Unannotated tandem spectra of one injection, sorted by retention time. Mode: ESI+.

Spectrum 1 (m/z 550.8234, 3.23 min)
mz,intensity
89.060,53
133.084,53
177.111,28
207.055,10
210.115,10
233.074,26
234.084,22
247.137,16
265.139,10
277.103,11
313.172,12
337.105,100
338.109,78
339.114,11
369.179,12
393.206,10
437.236,27
481.263,13
521.308,11
525.287,12
531.318,11
537.289,13
539.827,16
540.331,17
542.314,81
542.815,50
543.310,31
549.283,12

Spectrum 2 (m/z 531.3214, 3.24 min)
mz,intensity
87.042,6
89.059,100
99.042,5
101.060,19
133.086,76
134.089,5
145.084,8
175.092,5
177.111,39
178.113,6
180.104,6
189.111,5
214.129,6
221.138,13
261.113,6
267.176,5
283.168,6
295.169,6
321.173,5
415.259,7
459.276,8
493.263,5
520.298,13
520.794,9
521.292,5
528.282,20
528.786,15
529.264,6

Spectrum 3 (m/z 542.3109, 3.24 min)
mz,intensity
89.058,91
101.061,17
133.085,99
145.081,12
155.104,13
166.089,13
175.099,13
177.111,31
181.047,13
219.023,12
233.087,26
236.144,16
269.149,14
305.130,11
337.106,100
351.183,11
366.137,11
393.204,17
415.268,11
437.243,16
448.181,12
481.269,17
507.503,15
520.787,15
526.296,14
531.330,31
539.291,17
542.307,33

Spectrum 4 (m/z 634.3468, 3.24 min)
mz,intensity
89.059,12
133.087,20
177.112,6
253.145,4
270.136,4
271.142,10
285.161,4
305.146,5
323.148,6
329.155,4
337.105,7
343.165,59
344.172,78
345.179,19
437.233,4
469.255,9
470.258,5
512.242,6
622.344,9
622.853,8
623.358,19
623.852,5
630.815,6
631.336,27
631.841,25
632.340,13
632.374,12
634.346,100

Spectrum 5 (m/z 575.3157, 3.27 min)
mz,intensity
89.060,10
133.085,5
177.112,3
233.072,2
261.110,2
263.085,2
305.151,2
313.176,1
335.187,1
337.106,6
338.109,2
365.084,1
365.135,13
366.144,5
367.211,1
437.232,2
481.265,3
525.285,3
537.289,2
542.309,2
542.821,2
564.326,17
564.825,8
565.327,3
572.302,22
572.812,12
573.328,8
575.314,100

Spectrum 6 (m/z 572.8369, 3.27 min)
mz,intensity
89.061,37
131.069,16
133.086,64
177.111,42
180.099,23
203.108,16
221.142,15
233.071,28
246.077,15
313.064,22
337.102,42
345.130,16
361.169,22
365.138,100
377.109,16
393.211,18
423.235,25
428.075,18
446.229,16
481.259,29
525.295,24
553.337,23
562.348,27
564.332,47
564.828,87
570.314,18
571.323,17
572.832,76

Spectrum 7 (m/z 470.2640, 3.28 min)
mz,intensity
80.056,5
89.060,4
110.071,5
117.071,4
124.072,4
125.098,5
126.095,5
133.086,7
149.059,7
156.076,13
166.083,7
178.087,6
182.089,10
197.010,5
213.135,5
221.136,4
225.141,4
269.048,4
271.143,5
285.150,6
297.095,5
337.105,4
344.172,7
345.179,70
346.182,10
467.259,11
468.309,21
470.268,100

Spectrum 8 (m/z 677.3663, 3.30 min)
mz,intensity
89.059,9
133.084,10
149.061,4
163.074,3
177.114,5
207.053,3
221.136,3
261.134,5
283.122,3
287.150,4
335.181,3
337.106,12
338.106,6
365.136,31
366.143,7
375.201,3
393.212,4
437.228,3
591.300,3
624.364,3
666.374,15
666.871,7
667.387,9
667.893,3
674.358,37
674.868,29
675.368,17
677.367,100

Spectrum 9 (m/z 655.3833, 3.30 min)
mz,intensity
89.059,88
131.072,10
133.086,100
137.057,12
177.114,43
195.121,10
199.093,17
218.105,11
239.148,15
261.072,10
283.176,11
327.193,11
329.191,9
337.105,94
338.108,87
339.114,24
340.102,12
341.149,11
365.145,10
371.223,13
481.255,12
644.364,19
644.862,11
645.365,20
652.348,29
652.842,36
653.347,25
653.851,17

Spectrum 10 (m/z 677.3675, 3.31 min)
mz,intensity
87.046,6
89.060,22
133.084,12
163.071,7
177.111,10
199.097,5
233.067,4
243.119,5
305.154,5
327.201,7
337.104,24
338.110,5
349.200,4
365.136,46
365.185,4
366.140,7
463.250,3
481.261,12
569.314,4
644.368,4
666.373,17
666.861,6
667.878,7
674.359,17
674.864,23
675.357,20
675.842,7
677.365,100

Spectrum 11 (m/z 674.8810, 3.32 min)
mz,intensity
89.061,71
115.075,11
133.087,75
151.094,10
177.111,43
207.060,10
217.104,11
243.129,13
252.091,11
283.167,11
327.198,13
337.102,60
349.185,10
365.136,100
377.143,10
393.216,13
415.212,10
437.236,10
438.233,10
481.265,15
493.219,12
569.320,17
663.884,20
666.376,27
666.870,21
667.378,17
668.408,10
673.250,10

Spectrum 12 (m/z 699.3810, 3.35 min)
mz,intensity
89.060,15
133.085,24
177.111,10
221.138,7
251.080,3
277.101,5
305.156,4
306.159,3
331.174,4
371.232,4
375.193,3
393.206,8
404.231,4
409.167,3
437.229,4
525.289,3
668.882,3
688.391,17
688.887,11
689.392,10
696.292,3
696.372,21
696.821,3
696.889,29
697.278,4
697.379,24
697.486,4
699.382,100

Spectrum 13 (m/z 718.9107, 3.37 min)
mz,intensity
87.042,19
89.060,99
95.047,16
133.086,100
177.110,49
221.136,24
251.089,15
309.192,14
337.106,18
338.214,16
349.184,18
365.150,18
369.200,14
393.211,21
404.176,14
405.176,17
419.227,15
481.262,35
482.258,13
525.295,18
569.318,18
624.363,16
699.413,18
707.933,36
710.398,60
710.898,51
711.404,46
711.931,19

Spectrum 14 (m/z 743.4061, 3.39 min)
mz,intensity
89.060,11
133.086,13
177.110,5
207.055,5
233.071,2
277.098,3
287.144,4
337.109,7
393.205,4
405.208,3
427.125,3
437.239,3
481.263,5
524.278,3
525.292,6
563.230,3
681.374,3
732.420,20
732.919,20
733.426,7
733.917,4
734.425,3
734.934,3
740.396,21
740.910,26
741.421,36
741.901,14
743.407,100

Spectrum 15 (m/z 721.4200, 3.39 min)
mz,intensity
87.046,31
89.060,100
95.048,14
133.085,93
155.069,11
157.083,13
177.114,33
199.102,15
221.138,11
239.152,13
261.130,11
327.205,25
331.185,18
371.230,13
410.160,12
421.150,13
437.236,12
445.248,11
481.259,13
525.279,11
597.288,12
710.397,31
710.891,21
711.399,17
718.383,85
718.897,60
719.400,43
719.882,22

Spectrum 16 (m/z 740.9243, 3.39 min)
mz,intensity
89.060,31
133.087,46
177.114,22
221.142,13
243.111,7
277.093,11
287.147,13
305.160,7
334.156,8
337.103,10
349.179,7
395.193,8
425.128,7
437.233,15
459.301,8
481.258,14
525.286,10
551.308,7
729.945,17
730.930,13
732.406,30
732.920,60
733.423,22
733.939,13
737.344,12
738.441,13
738.965,8
740.915,100

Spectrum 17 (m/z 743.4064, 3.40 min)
mz,intensity
89.059,7
133.086,14
177.108,9
221.137,2
243.091,2
321.124,3
337.111,2
349.184,4
371.224,3
393.213,4
394.210,4
437.236,3
481.264,7
525.284,2
613.342,2
722.424,2
732.411,22
732.916,10
733.391,2
733.436,5
733.911,4
740.395,21
740.466,3
740.831,3
740.923,28
741.331,2
741.425,23
743.404,100

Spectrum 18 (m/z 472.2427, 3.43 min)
mz,intensity
124.076,6
134.097,3
156.101,3
162.089,3
168.066,4
172.058,3
180.102,100
181.105,10
182.115,2
233.046,2
233.083,2
294.161,3
303.170,41
304.174,9
331.117,2
345.142,7
347.114,3
347.160,34
348.165,10
368.185,2
424.171,2
425.661,2
469.184,3
469.257,4
470.160,3
470.225,4
470.262,4
472.244,60

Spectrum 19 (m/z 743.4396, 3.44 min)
mz,intensity
89.059,74
90.063,20
119.046,16
131.069,20
133.084,100
177.111,43
221.138,15
301.047,16
311.331,18
319.127,18
356.128,14
357.067,13
409.166,13
415.216,15
448.696,18
459.293,14
463.237,14
481.264,14
566.221,13
585.261,15
625.385,13
641.297,14
733.434,18
740.392,33
740.894,41
741.259,20
741.399,36
741.916,33

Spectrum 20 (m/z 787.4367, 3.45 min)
mz,intensity
87.046,4
89.060,6
133.084,5
165.091,3
233.063,4
292.018,2
331.178,3
393.212,6
430.339,3
481.263,4
503.297,3
525.294,5
565.511,4
569.320,3
587.793,3
613.341,3
679.383,3
741.400,3
775.468,3
776.439,16
776.945,10
784.251,3
784.426,20
784.935,21
785.256,4
785.318,3
785.458,22
787.433,100

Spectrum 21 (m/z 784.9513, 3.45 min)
mz,intensity
89.059,19
101.059,19
133.089,43
149.058,13
177.113,22
207.137,14
233.075,19
265.167,27
337.115,13
393.205,26
437.242,21
463.201,13
463.252,16
488.144,13
525.301,14
569.320,25
664.232,17
699.383,14
773.989,17
774.477,27
775.471,14
776.437,54
776.938,30
777.437,24
782.475,40
782.988,18
783.254,30
784.940,100

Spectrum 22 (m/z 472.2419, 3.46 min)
mz,intensity
89.059,4
121.086,3
124.074,9
126.089,3
138.091,6
149.064,2
168.063,8
169.066,3
179.098,3
180.102,100
181.103,6
182.092,2
201.125,3
227.054,2
233.077,3
275.169,3
303.171,26
304.175,6
345.143,8
346.149,6
347.158,31
348.162,11
469.200,3
469.287,5
470.228,5
470.272,3
470.316,3
472.242,43

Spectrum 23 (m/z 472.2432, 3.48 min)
mz,intensity
120.080,3
124.078,7
163.040,3
163.098,3
168.068,4
180.102,100
181.105,6
215.144,2
233.080,2
303.135,3
303.170,23
304.174,5
326.147,2
329.162,2
344.148,2
345.142,6
347.160,41
348.160,7
349.161,3
352.151,2
371.227,3
432.718,2
469.314,3
470.188,3
470.221,3
470.262,4
470.308,3
472.244,40

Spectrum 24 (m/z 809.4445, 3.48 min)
mz,intensity
89.060,18
133.085,16
221.138,3
229.113,3
261.135,5
299.189,3
302.891,3
393.208,5
494.226,4
509.661,3
517.007,4
523.282,3
525.261,4
537.233,4
569.311,5
570.322,6
625.278,5
657.361,3
701.417,4
798.444,7
798.972,5
799.454,9
806.385,5
806.440,20
806.953,24
807.383,3
807.461,31
809.447,100

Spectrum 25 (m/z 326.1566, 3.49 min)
mz,intensity
83.083,18
84.078,8
97.094,9
101.060,8
107.048,11
125.097,11
126.090,21
127.076,13
127.092,13
131.092,11
135.082,18
183.102,8
184.082,11
203.132,10
205.067,8
211.142,10
229.104,8
231.173,9
236.060,8
255.070,8
289.114,10
291.198,11
309.133,9
315.025,9
317.340,10
324.117,11
324.190,20
326.161,100

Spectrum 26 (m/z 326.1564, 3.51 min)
mz,intensity
83.085,13
95.084,9
105.069,9
126.088,21
127.080,9
137.070,9
167.068,10
179.083,23
183.099,14
193.088,12
208.061,9
218.944,10
224.058,19
236.053,15
239.178,9
254.074,13
256.108,9
259.087,9
285.138,10
288.200,9
296.137,20
301.094,9
307.089,10
311.102,11
312.067,10
317.154,21
324.189,10
326.157,100

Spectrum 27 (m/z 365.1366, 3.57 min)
mz,intensity
83.085,4
105.031,3
117.090,2
126.093,2
139.107,2
148.998,1
170.120,2
173.009,1
175.133,1
179.858,1
201.133,2
215.058,2
232.131,2
233.073,2
243.102,2
259.128,2
267.154,2
279.072,3
307.151,2
326.090,2
326.150,5
326.740,2
329.174,2
345.222,2
347.175,2
363.148,2
363.182,5
365.135,100

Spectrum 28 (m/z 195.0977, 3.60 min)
mz,intensity
123.078,11
125.094,9
132.104,9
133.098,7
135.046,11
136.930,6
144.075,8
147.958,7
153.038,9
154.085,9
166.048,10
166.124,6
171.034,11
173.008,8
177.090,13
179.074,7
181.054,9
184.076,12
187.182,13
195.098,100

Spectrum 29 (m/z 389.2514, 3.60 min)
mz,intensity
83.084,6
125.146,4
135.082,5
149.103,4
186.114,4
200.115,5
207.076,7
217.085,14
237.116,4
247.083,4
249.108,4
253.202,4
259.069,4
263.163,5
271.140,4
275.926,4
277.084,4
291.202,3
293.148,4
294.142,5
307.167,4
319.118,5
337.101,4
370.266,5
384.193,5
387.189,5
387.236,23
389.249,100

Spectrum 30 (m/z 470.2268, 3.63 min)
mz,intensity
89.060,7
133.085,7
162.109,5
162.125,6
166.086,5
174.127,5
179.155,10
180.102,87
181.054,7
187.158,4
215.130,8
225.066,6
255.118,5
258.128,5
261.102,5
263.122,6
285.120,6
303.169,5
305.187,11
327.129,7
344.211,5
344.253,7
345.143,100
346.148,18
390.179,4
392.125,6
467.267,7
467.351,6

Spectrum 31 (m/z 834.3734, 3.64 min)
mz,intensity
133.092,3
137.074,2
148.057,2
180.102,100
181.105,16
195.125,3
215.111,2
305.185,29
306.187,6
365.131,2
388.261,2
396.110,2
399.063,2
405.114,2
407.108,2
465.242,3
509.122,2
528.215,2
530.198,24
531.208,5
570.317,3
618.340,2
647.249,2
675.590,2
702.234,2
733.953,2
756.313,2
834.378,18

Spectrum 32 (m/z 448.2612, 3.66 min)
mz,intensity
83.086,9
150.066,6
165.093,12
168.099,9
175.103,7
192.084,6
228.136,8
242.229,6
245.147,7
249.139,9
263.154,6
286.769,8
322.170,7
323.174,54
324.181,10
325.157,8
326.157,6
362.059,6
386.208,8
386.279,7
387.074,6
390.186,6
393.225,11
411.233,8
428.323,7
430.329,100
431.335,37
448.259,89

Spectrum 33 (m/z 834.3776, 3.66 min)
mz,intensity
89.060,17
138.089,9
162.102,7
178.098,7
180.102,100
181.103,18
241.135,7
244.118,7
305.186,11
331.192,11
337.178,6
338.197,6
343.148,8
364.686,6
367.114,7
383.132,6
405.109,8
429.156,6
453.217,7
455.280,7
462.746,7
509.160,9
517.130,7
530.187,23
535.042,7
575.797,10
832.428,9
834.375,17

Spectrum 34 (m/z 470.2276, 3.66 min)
mz,intensity
80.056,2
97.068,2
138.057,3
162.122,3
179.156,8
180.101,28
192.040,2
194.971,3
199.084,2
213.103,8
236.108,3
238.108,2
266.115,3
285.101,2
305.183,14
317.149,5
318.149,4
327.130,6
338.158,2
345.144,100
346.146,23
347.154,5
348.164,2
383.106,3
467.221,2
467.258,6
468.163,2
470.228,72

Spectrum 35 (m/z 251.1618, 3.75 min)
mz,intensity
110.975,4
111.077,5
116.000,5
125.094,8
128.058,7
158.066,12
165.077,7
168.006,6
169.085,7
175.114,10
182.082,7
182.994,5
186.059,4
191.106,12
193.074,10
194.158,5
194.825,6
209.094,7
210.075,9
214.034,6
215.023,5
217.074,5
223.041,5
223.131,4
231.028,5
234.123,5
235.162,10
251.163,100

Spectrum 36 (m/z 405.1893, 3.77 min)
mz,intensity
99.079,8
123.083,11
133.073,9
139.078,14
143.068,15
159.117,9
171.116,8
199.091,15
217.108,28
224.132,9
227.096,12
227.129,28
227.926,9
235.050,8
245.133,19
255.106,8
335.162,10
355.722,8
362.087,9
362.146,9
369.197,14
371.182,9
373.220,11
385.218,11
387.198,25
403.100,12
403.225,15
405.190,100

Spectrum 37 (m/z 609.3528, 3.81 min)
mz,intensity
124.074,5
134.091,3
136.077,5
138.093,6
164.061,3
166.088,5
180.101,100
181.104,13
182.081,9
213.139,5
285.162,4
287.132,3
299.178,5
303.170,85
304.171,18
305.180,3
347.164,4
359.200,24
360.198,7
468.243,3
482.229,15
483.230,4
484.281,16
485.249,4
485.281,8
486.266,4
591.309,3
607.321,16

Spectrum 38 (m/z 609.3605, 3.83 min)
mz,intensity
124.077,5
136.077,6
138.091,4
166.084,7
168.064,4
180.101,100
181.107,9
251.137,5
265.127,4
287.143,7
302.157,5
303.170,75
304.167,10
305.178,10
316.149,5
319.163,7
336.989,5
337.112,7
359.194,11
360.200,8
434.706,5
466.231,6
482.234,7
484.274,18
485.284,9
490.758,6
607.314,18
609.365,47

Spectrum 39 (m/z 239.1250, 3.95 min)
mz,intensity
105.033,40
117.091,8
163.075,100
164.077,12

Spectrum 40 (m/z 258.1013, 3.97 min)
mz,intensity
105.033,15
106.039,5
109.970,3
116.998,3
117.091,13
133.049,3
146.066,3
160.990,7
163.076,25
164.081,28
165.081,5
179.002,20
191.064,3
197.014,53
197.083,16
198.086,3
201.953,3
202.103,4
206.078,4
206.098,6
207.054,4
207.080,3
215.022,40
216.025,3
226.112,3
234.039,4
240.125,5
258.102,100

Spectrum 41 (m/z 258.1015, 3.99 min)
mz,intensity
97.091,7
100.083,8
105.034,19
115.041,7
117.091,13
139.068,7
154.069,11
157.047,10
160.943,7
160.965,7
160.989,24
163.077,36
164.077,31
166.961,8
179.002,19
179.229,8
180.005,9
197.011,30
197.084,30
206.085,13
215.021,73
216.023,13
216.129,8
225.149,9
240.123,12
242.143,8
256.113,8
258.102,100

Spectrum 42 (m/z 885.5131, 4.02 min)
mz,intensity
180.105,15
343.165,23
344.166,19
353.242,8
376.152,8
456.246,8
457.166,11
466.229,30
467.241,14
468.272,9
489.146,8
508.259,10
510.256,9
511.257,9
527.246,9
552.372,8
553.298,9
591.318,15
592.318,11
593.330,14
636.345,8
760.431,30
870.532,10
881.464,8
882.487,13
883.416,8
883.497,42
885.511,100

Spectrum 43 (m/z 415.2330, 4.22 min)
mz,intensity
97.101,18
111.080,5
121.098,9
125.094,18
126.096,7
147.110,9
149.058,10
168.095,7
179.102,5
189.115,17
199.147,6
215.083,10
227.135,9
247.071,6
261.114,6
277.108,6
288.131,8
296.099,9
313.166,7
333.204,6
355.175,5
357.153,8
377.216,6
397.241,6
398.234,9
413.200,17
413.255,7
415.234,100

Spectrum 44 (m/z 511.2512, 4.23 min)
mz,intensity
95.050,6
123.080,8
149.060,11
169.110,8
180.104,28
183.105,7
221.137,10
221.198,17
222.179,7
248.186,8
267.123,14
288.111,7
323.127,8
364.173,6
385.236,7
392.096,7
395.108,6
399.953,6
424.204,8
437.737,7
454.298,6
455.246,8
460.263,6
471.195,8
491.279,9
508.331,9
509.274,21
511.250,100

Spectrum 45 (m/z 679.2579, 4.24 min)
mz,intensity
83.045,2
245.145,2
303.172,3
337.043,3
337.104,44
338.107,11
341.056,2
365.034,3
365.136,100
366.138,30
367.139,2
367.210,4
382.132,2
441.173,2
471.186,3
496.032,2
676.370,4
677.386,3

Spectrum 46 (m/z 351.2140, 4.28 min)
mz,intensity
95.088,5
99.067,5
105.071,5
126.087,5
132.077,5
145.102,4
151.074,5
152.099,5
157.126,6
160.065,4
169.126,5
172.101,4
179.081,5
193.081,4
205.131,8
220.873,4
222.044,4
244.152,5
258.216,5
283.076,5
285.084,5
291.119,4
325.095,4
332.126,5
335.387,5
344.993,4
349.205,7
351.212,100

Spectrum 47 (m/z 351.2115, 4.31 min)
mz,intensity
83.049,5
93.072,4
99.079,3
127.072,3
133.098,4
149.061,5
149.131,3
160.989,5
191.103,4
202.162,3
213.125,3
219.035,4
233.161,5
234.165,6
237.131,3
252.182,4
263.078,4
265.124,5
273.103,4
287.098,5
289.012,5
304.142,4
305.100,4
333.173,5
333.188,5
334.171,3
349.200,7
351.215,100

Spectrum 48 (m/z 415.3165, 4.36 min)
mz,intensity
105.036,47
123.120,52
149.063,73
155.105,71
181.117,45
189.110,59
191.037,55
195.073,61
199.109,45
225.764,48
231.117,67
242.141,64
243.167,86
254.078,47
255.005,56
265.012,50
267.052,100
287.097,70
299.128,62
361.280,59
379.289,52
387.198,73
393.146,45
398.346,53
399.346,52
413.214,45
413.244,82
413.350,48

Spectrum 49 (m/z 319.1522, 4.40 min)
mz,intensity
84.040,5
94.028,6
120.081,7
143.113,8
149.027,7
149.057,5
150.063,7
151.066,5
153.068,6
166.085,7
172.963,6
191.064,6
193.081,6
249.090,6
259.123,5
261.150,8
263.199,5
269.116,5
273.865,7
283.266,6
285.179,5
298.158,6
300.151,7
301.167,6
308.079,5
317.091,9
317.172,7
319.154,100

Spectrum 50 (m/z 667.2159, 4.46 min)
mz,intensity
337.104,48
337.195,3
338.106,7
353.043,3
353.099,100
354.102,17

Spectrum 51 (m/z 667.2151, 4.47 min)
mz,intensity
173.141,3
274.099,2
308.022,2
336.860,2
337.052,2
337.106,46
337.160,2
337.195,4
338.107,8
339.103,3
339.145,2
351.202,4
352.329,2
353.099,100
353.231,7
354.103,26
355.109,2
365.140,2
469.304,2
577.208,3
649.466,2
665.338,2

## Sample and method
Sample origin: Homo sapiens
MS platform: maXis
Preparation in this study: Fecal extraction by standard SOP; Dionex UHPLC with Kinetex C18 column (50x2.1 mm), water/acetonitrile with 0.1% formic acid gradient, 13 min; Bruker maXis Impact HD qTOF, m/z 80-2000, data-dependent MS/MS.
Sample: material: feces
Project: Danone fermentation study
